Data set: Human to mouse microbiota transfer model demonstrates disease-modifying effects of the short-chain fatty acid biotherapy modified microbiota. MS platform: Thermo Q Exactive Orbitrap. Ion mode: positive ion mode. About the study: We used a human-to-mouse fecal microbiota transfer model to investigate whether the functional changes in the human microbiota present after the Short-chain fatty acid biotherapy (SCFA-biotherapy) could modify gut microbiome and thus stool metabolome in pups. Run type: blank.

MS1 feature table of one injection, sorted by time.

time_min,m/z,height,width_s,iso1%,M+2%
8.84,306.073,4.3e5,15,-,-
8.84,372.044,2.6e5,14,-,-
8.84,285.125,1.5e5,20,-,-
8.84,240.133,1.2e5,9,-,-
8.85,433.204,3.4e5,11,-,-
8.85,465.206,2.0e5,9,-,-
8.85,281.164,1.1e5,8,-,-
8.85,123.011,1.1e5,10,-,-
8.85,141.066,9.3e4,40,-,-
8.85,145.134,8.5e4,11,-,-
8.87,685.991,1.1e5,16,-,-
8.87,454.381,9.0e4,27,-,-
8.87,200.140,8.9e4,25,-,-
8.87,319.140,8.3e4,18,-,-
8.89,325.179,1.6e5,13,-,-
8.89,256.129,1.5e5,24,-,-
8.89,340.204,1.4e5,4,-,-
8.89,518.028,1.2e5,11,-,-
8.89,171.121,1.0e5,14,-,-
8.89,119.090,1.0e5,37,-,-
8.89,262.069,9.0e4,8,-,-
8.90,434.045,1.6e5,13,-,-
8.90,179.107,1.3e5,18,-,-
8.90,309.157,1.1e5,8,-,-
8.90,237.196,9.7e4,37,-,-
8.90,183.065,9.3e4,45,-,-
8.90,497.306,9.1e4,20,-,-
8.90,456.027,8.5e4,15,-,-
8.90,105.074,8.5e4,22,-,-
8.90,253.192,8.4e4,12,-,-
8.92,222.093,3.2e5,12,-,-
8.92,212.074,2.4e5,62,-,-
8.92,222.080,1.6e5,7,-,-
8.92,188.103,8.8e4,28,-,-
8.93,360.182,1.4e5,34,-,-
8.93,412.037,1.4e5,16,-,-
8.93,244.191,8.5e4,10,-,-
8.95,270.170,1.8e5,32,-,-
8.95,290.885,1.3e5,60,-,-
8.96,213.179,1.6e5,10,-,-
8.96,166.975,1.2e5,24,-,-
8.96,199.217,1.1e5,28,-,-
8.98,242.187,1.0e5,100,-,-
8.98,357.144,1.0e5,11,-,-
8.99,464.844,1.1e5,8,-,-
8.99,498.343,1.1e5,17,-,-
8.99,509.277,9.6e4,30,-,-
8.99,128.082,9.6e4,44,-,-
8.99,177.092,8.6e4,11,-,-
9.01,340.316,1.9e5,18,-,-
9.01,212.123,1.4e5,17,-,-
9.01,511.292,1.0e5,15,-,-
9.01,356.857,8.9e4,49,-,-
9.01,245.150,8.6e4,23,-,-
9.01,167.107,8.6e4,9,-,-
9.01,253.180,8.4e4,6,-,-
9.03,184.921,1.8e5,125,-,-
9.03,103.069,1.3e5,12,-,-
9.03,196.097,1.1e5,13,-,-
9.03,220.170,9.5e4,28,-,-
9.04,227.139,1.1e5,14,-,-
9.04,203.956,1.0e5,84,-,-
9.06,340.339,1.3e5,13,-,-
9.06,208.939,1.1e5,49,-,-
9.06,244.129,9.7e4,32,-,-
9.07,130.176,9.0e4,34,-,-
9.10,340.192,1.9e5,17,-,-
9.10,296.052,1.3e5,120,-,-
9.10,268.191,8.6e4,8,-,-
9.12,206.155,1.1e5,88,-,-
9.12,264.146,9.3e4,9,-,-
9.12,613.418,9.3e4,19,-,-
9.14,182.154,1.1e5,77,-,-
9.14,178.100,1.1e5,16,-,-
9.14,137.071,9.9e4,9,-,-
9.15,431.182,1.0e5,26,-,-
9.17,182.082,9.5e4,31,-,-
9.17,216.124,8.4e4,28,-,-
9.18,227.199,1.3e5,16,-,-
9.18,125.108,1.2e5,48,-,-
9.18,968.776,8.4e4,8,-,-
9.20,125.071,1.1e5,69,-,-
9.20,130.169,9.3e4,9,-,-
9.20,240.133,9.0e4,16,-,-
9.21,132.102,3.0e5,227,-,-
9.21,140.071,9.2e4,8,-,-
9.23,234.186,1.5e5,20,-,-
9.23,148.040,1.3e5,26,-,-
9.23,130.123,9.7e4,65,-,-
9.23,136.062,9.0e4,16,-,-
9.23,348.257,9.0e4,37,-,-
9.25,184.145,1.7e5,112,-,-
9.25,340.204,1.4e5,24,-,-
9.25,358.879,1.4e5,26,-,-
9.25,212.068,1.2e5,24,-,-
9.25,352.876,9.8e4,81,-,-
9.25,215.104,9.1e4,31,-,-
9.25,357.145,8.9e4,21,-,-
9.26,462.851,2.0e5,24,-,-
9.26,277.731,1.2e5,49,-,-
9.26,99.055,1.2e5,25,-,-
9.26,302.565,1.0e5,25,-,-
9.26,159.077,8.5e4,9,-,-
9.28,453.410,1.5e5,21,-,-
9.28,212.136,1.0e5,7,-,-
9.28,143.082,9.4e4,40,-,-
9.28,288.108,8.8e4,63,-,-
9.29,355.223,4.2e5,44,-,-
9.29,280.165,9.5e4,22,-,-
9.29,168.067,9.3e4,18,-,-
9.31,129.103,1.1e5,11,-,-
9.31,137.046,1.0e5,35,-,-
9.31,179.107,9.9e4,6,-,-
9.31,203.107,9.6e4,32,-,-
9.31,454.848,9.5e4,5,-,-
9.31,184.109,9.1e4,26,-,-
9.32,185.129,9.2e4,17,-,-
9.32,255.190,8.7e4,18,-,-
9.34,315.134,1.9e5,41,-,-
9.34,254.103,1.8e5,157,-,-
9.34,373.185,1.2e5,8,-,-
9.34,202.119,8.7e4,29,-,-
9.34,211.155,8.6e4,16,-,-
9.36,100.112,2.3e5,65,-,-
9.36,295.250,1.2e5,106,-,-
9.36,115.087,1.0e5,35,-,-
9.36,337.215,1.0e5,5,-,-
9.36,204.088,9.6e4,15,-,-
9.36,137.081,8.5e4,15,-,-
9.37,193.109,3.4e5,98,-,-
9.37,223.156,2.8e5,97,-,-
9.37,231.134,1.4e5,30,-,-
9.37,413.791,1.3e5,33,-,-
9.37,250.190,9.5e4,23,-,-
9.37,236.113,8.9e4,9,-,-
9.37,192.126,8.3e4,42,-,-
9.39,340.191,2.1e5,4,-,-
9.39,212.123,1.5e5,8,-,-
9.39,147.085,1.2e5,214,-,-
9.39,227.139,1.2e5,31,-,-
9.39,360.181,9.8e4,5,-,-
9.39,511.292,9.2e4,13,-,-
9.39,264.146,8.5e4,15,-,-
9.39,260.150,8.4e4,24,-,-
9.40,173.081,1.2e5,90,-,-
9.40,212.176,1.1e5,37,-,-
9.42,130.958,8.7e4,28,-,-
9.43,226.129,1.6e5,26,-,-
9.43,101.107,1.2e5,61,-,-
9.43,172.170,1.1e5,114,-,-
9.43,193.119,1.1e5,17,-,-
9.43,179.107,1.0e5,12,-,-
9.43,209.103,9.6e4,11,-,-
9.43,155.107,8.4e4,25,-,-
9.45,227.152,9.3e4,21,-,-
9.47,319.896,1.2e5,75,-,-
9.47,373.184,1.0e5,7,-,-
9.47,498.342,9.5e4,6,-,-
9.48,210.150,1.6e5,47,-,-
9.48,245.150,8.9e4,13,-,-
9.50,592.829,1.2e5,13,-,-
9.50,508.847,1.1e5,59,-,-
9.51,340.784,9.9e4,8,-,-
9.53,196.181,8.6e4,8,-,-
9.55,159.113,1.0e5,17,-,-
9.55,90.055,8.6e4,50,-,-
9.55,110.060,8.5e4,14,-,-
9.56,142.117,2.6e5,103,-,-
9.56,197.129,1.0e5,14,-,-
9.58,114.066,2.1e5,19,-,-
9.58,440.830,1.6e5,146,-,-
9.58,198.186,1.3e5,68,-,-
9.58,296.198,8.8e4,26,-,-
9.59,462.350,2.5e5,12,-,-
9.59,138.115,1.0e5,13,-,-
9.59,138.055,8.6e4,14,-,-
9.61,493.282,4.2e5,196,-,-
9.61,309.157,1.4e5,17,-,-
9.61,216.135,1.3e5,55,-,-
9.61,196.097,1.1e5,11,-,-
9.62,155.129,8.4e4,32,-,-
9.62,249.158,8.4e4,8,-,-
9.64,226.181,8.5e4,27,-,-
9.66,212.130,2.6e5,8,-,-
9.66,340.330,2.1e5,6,34,-
9.66,340.203,1.7e5,18,-,-
9.67,215.176,1.0e5,116,-,-
9.67,414.851,9.2e4,23,-,-
9.67,183.102,8.9e4,36,-,-
9.69,968.777,1.2e5,35,-,-
9.69,146.160,8.7e4,36,-,-
9.70,405.200,2.0e5,18,-,-
9.70,343.155,1.6e5,29,-,-
9.70,215.104,8.7e4,16,-,-
9.72,509.278,9.3e4,25,-,-
9.73,530.823,1.4e5,40,-,-
9.73,360.182,1.0e5,25,-,-
9.73,170.140,1.0e5,13,-,-
9.73,158.097,9.4e4,20,-,-
9.75,230.103,8.5e4,11,-,-
